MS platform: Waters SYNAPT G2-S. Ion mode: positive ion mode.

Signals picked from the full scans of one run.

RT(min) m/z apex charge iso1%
23.07 875.229 4.1e2 1 51
23.08 818.575 7.5e2 - -
23.08 658.486 5.8e2 - -
23.08 268.286 4.7e2 - -
23.08 936.530 3.7e2 1 75
23.08 501.028 4.4e2 - -
23.08 799.208 3.7e2 - -
23.08 877.627 3.6e2 - -
23.09 615.461 4.2e2 - -
23.09 524.427 3.8e2 - -
23.10 687.166 4.4e2 3 117
23.10 876.609 4.3e2 1 79
23.11 482.374 6.2e2 - -
23.13 444.033 6.1e2 - -
23.13 571.426 4.8e2 - -
23.13 515.513 4.2e2 - -
23.13 568.450 3.8e2 - -
23.13 571.434 5.3e2 - -
23.15 527.407 4.2e2 - -
23.15 752.190 3.5e2 - -
23.16 687.513 6.5e2 - -
23.17 702.517 5.2e2 - -
23.17 775.560 5.9e2 - -
23.17 657.496 3.8e2 - -
23.17 832.197 7.3e2 - -
23.17 760.181 6.0e2 - -
23.18 686.177 3.9e2 - -
23.18 758.176 5.6e2 - -
23.18 268.287 3.8e2 - -
23.19 333.034 4.1e2 - -
23.19 981.549 3.9e2 - -
23.22 642.481 6.4e2 - -
23.23 747.526 4.7e2 - -
23.23 875.221 4.1e2 - -
23.24 790.542 4.3e2 - -
23.25 768.207 7.0e2 - -
23.25 1024.453 3.9e2 1 79
23.25 515.511 3.7e2 - -
23.25 701.532 6.5e2 - -
23.25 873.222 6.0e2 - -
